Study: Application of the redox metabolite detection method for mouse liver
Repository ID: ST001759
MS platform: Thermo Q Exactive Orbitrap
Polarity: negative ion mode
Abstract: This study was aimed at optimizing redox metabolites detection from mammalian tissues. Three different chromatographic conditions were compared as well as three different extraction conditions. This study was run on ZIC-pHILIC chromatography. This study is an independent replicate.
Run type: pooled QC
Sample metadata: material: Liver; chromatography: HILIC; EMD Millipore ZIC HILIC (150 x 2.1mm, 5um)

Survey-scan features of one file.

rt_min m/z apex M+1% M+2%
9.47 153.997 3.3e5 - -
9.47 100.986 2.2e5 - -
9.47 257.982 1.7e5 22 -
9.52 353.054 1.9e5 - -
9.54 228.932 1.7e5 - -
9.57 162.961 1.1e5 - -
9.62 110.985 1.4e5 - -
9.64 115.076 3.7e5 - -
9.64 128.035 2.4e5 - -
9.67 168.028 2.3e5 - -
9.67 102.056 1.1e5 - -
9.67 208.020 1.0e5 - -
9.69 146.046 1.2e6 5 -
9.72 128.035 2.4e5 - -
9.74 94.981 2.4e6 - -
9.74 145.014 9.8e4 - -
9.76 394.966 1.2e6 15 8
9.77 132.030 3.3e5 - -
9.77 214.049 2.4e5 - -
9.79 525.037 1.6e5 - -
9.82 503.055 1.1e6 20 -
9.82 558.066 3.4e5 18 5
9.82 381.543 1.6e5 31 -
9.84 91.022 1.0e6 - -
9.84 153.997 8.2e5 7 5
9.84 304.061 6.9e5 13 6
9.84 96.970 2.0e5 - -
9.84 481.040 1.6e5 33 -
9.87 394.966 2.1e6 15 9
9.87 135.971 8.8e5 - -
9.87 129.019 3.6e5 - -
9.87 182.059 1.5e5 - -
9.87 306.986 1.4e5 - -
9.87 134.047 1.3e5 - -
9.87 505.049 1.1e5 - -
9.89 135.030 1.5e5 - -
9.89 232.981 1.1e5 - -
9.89 244.059 1.0e5 - -
9.92 78.959 1.0e5 - -
9.94 343.021 1.4e5 6 -
9.95 171.007 4.4e6 4 1
9.95 192.988 4.5e5 3 -
9.95 121.030 3.3e5 - -
9.95 365.003 1.1e5 8 -
9.97 89.024 3.3e5 - -
9.97 129.092 1.8e5 - -
10.00 229.012 2.6e5 7 -
10.03 176.028 1.6e5 - -
10.07 147.030 8.4e5 - -
10.07 117.019 7.4e5 4 -
10.07 426.023 3.4e5 12 -
10.07 99.009 1.1e5 - -
10.11 323.029 8.7e5 8 2
10.12 345.011 1.0e5 - -
10.18 129.019 6.2e5 - -
10.18 606.075 3.9e5 - -
10.18 87.009 2.7e5 - -
10.18 302.534 1.5e5 - -
10.21 191.020 7.6e5 8 -
10.21 135.971 5.3e5 - -
10.36 394.965 9.3e5 14 8
10.40 121.030 3.2e5 - -
10.40 90.971 2.6e5 - -
10.42 347.040 3.0e5 10 -
10.47 135.971 6.7e5 - -
10.47 100.986 2.1e5 - -
10.47 162.961 1.4e5 - -
10.54 89.024 2.9e5 5 -
10.58 193.035 3.8e5 - -
10.62 133.014 1.4e6 4 -
10.62 115.004 1.6e5 - -
10.65 259.022 2.5e5 8 -
10.69 115.076 3.5e5 - -
10.69 89.024 3.2e5 - -
10.69 121.030 2.9e5 - -
10.73 394.966 1.5e6 15 7
10.83 135.030 7.1e5 4 -
10.85 289.033 2.6e5 11 -
10.87 179.056 2.1e5 7 -
10.87 96.970 1.8e5 - -
10.87 207.015 1.1e5 - -
10.91 228.997 1.2e5 - -
10.98 565.049 3.0e5 17 6
10.98 232.925 1.0e5 - -
11.15 362.051 4.2e5 - -
11.16 394.966 3.7e5 - -
11.20 172.958 5.9e5 - -
11.20 135.971 5.1e5 - -
11.20 154.948 2.1e5 - -
11.24 91.022 9.5e5 - -
11.24 259.022 5.1e5 6 3
11.24 121.030 3.1e5 - -
11.24 89.024 3.0e5 - -
11.27 101.061 1.7e5 - -
11.31 135.971 4.8e5 - -
11.31 394.966 4.4e5 19 -
11.35 115.076 3.9e5 - -
11.42 90.971 2.7e5 - -
11.49 100.986 2.0e5 - -
11.58 394.965 4.4e5 17 8
11.60 121.030 2.9e5 - -
11.82 611.147 9.3e5 29 10
11.82 305.069 4.5e5 - -
11.82 633.130 2.4e5 25 10
11.82 655.112 1.1e5 28 -
11.86 96.960 1.7e5 - -
11.86 118.942 1.1e5 - -
11.89 91.022 1.0e6 - -
11.89 115.076 3.8e5 - -
11.93 121.030 3.2e5 - -
11.95 394.965 4.0e5 14 7
11.97 135.971 4.0e5 - -
12.00 101.061 1.7e5 - -
12.08 110.991 1.0e5 - -
12.11 106.996 3.9e5 - -
12.11 197.977 1.7e5 - -
12.11 259.961 1.2e5 - -
12.15 152.989 4.1e5 - -
12.15 122.991 2.0e5 - -
12.19 197.987 2.9e7 7 4
12.19 153.997 3.5e6 6 5
12.19 135.971 4.6e5 - -
12.19 458.903 3.6e5 15 45
12.19 123.999 3.3e5 10 -
12.19 121.030 2.8e5 - -
12.19 219.969 2.2e5 - -
12.19 108.004 2.0e5 7 -
12.19 151.994 2.0e5 - -
12.19 198.986 1.4e5 - -
12.22 89.024 2.7e5 - -
12.22 286.919 1.4e5 - -
12.33 121.030 3.2e5 - -
12.33 80.965 1.2e5 - -
12.51 156.943 2.9e5 - -
12.59 90.971 2.9e5 - -
12.59 121.030 2.8e5 - -
12.83 394.966 3.2e5 17 9
12.88 131.083 1.2e5 - -
13.02 172.958 5.4e5 - -
13.06 91.022 9.5e5 - -
13.06 115.076 3.5e5 - -
13.06 89.024 2.6e5 - -
13.21 91.022 9.0e5 - -
13.21 115.076 3.4e5 - -
13.24 90.971 2.9e5 - -
13.28 135.971 4.6e5 - -
13.28 162.961 1.6e5 - -
13.35 91.022 9.7e5 - -
13.35 101.061 1.6e5 - -
13.43 100.986 2.1e5 - -
13.46 94.981 1.9e6 - -
13.46 222.915 2.6e5 - -
13.61 135.971 3.8e5 - -
13.75 121.030 2.8e5 - -
13.79 135.971 3.8e5 - -
13.97 115.076 3.3e5 - -
14.06 94.993 1.1e5 - -
14.09 145.098 2.0e5 - -
14.21 394.966 2.6e6 15 8
14.21 175.025 1.8e6 6 -
14.21 135.971 6.6e5 - -
14.21 197.987 5.2e5 7 -
14.21 153.997 2.5e5 - -
14.21 306.986 2.1e5 16 12
14.21 100.986 2.0e5 - -
14.21 257.982 1.2e5 - -
14.26 121.030 3.1e5 - -
14.29 89.024 3.2e5 - -
14.31 172.958 3.8e5 - -
14.31 115.076 3.6e5 - -
14.36 121.030 3.2e5 - -
14.36 262.908 1.4e5 - -
14.39 128.035 1.2e5 - -
14.41 394.966 1.2e6 16 8
14.41 306.986 1.0e5 - -
14.56 121.030 3.0e5 - -
14.56 156.943 2.8e5 - -
14.59 89.024 2.7e5 - -
14.69 162.961 1.7e5 - -
14.71 394.966 7.1e5 15 8
14.74 115.076 3.8e5 - -
14.74 156.943 3.0e5 - -
14.94 89.024 2.9e5 - -
14.99 394.966 6.3e5 - -
14.99 135.971 3.5e5 - -
15.04 115.076 3.3e5 - -
15.09 128.035 1.1e5 - -
15.19 135.971 3.5e5 - -
15.19 162.961 1.6e5 - -
15.22 394.965 5.2e5 16 -
15.22 121.030 2.9e5 - -
15.27 89.024 3.0e5 - -
15.29 121.030 2.8e5 - -
15.34 90.971 2.8e5 - -
15.39 135.030 1.3e5 - -
15.44 394.966 7.1e5 14 7
15.44 175.025 5.4e5 7 -
15.44 135.971 3.7e5 - -
15.44 100.986 2.0e5 - -
15.56 394.966 6.9e5 14 9
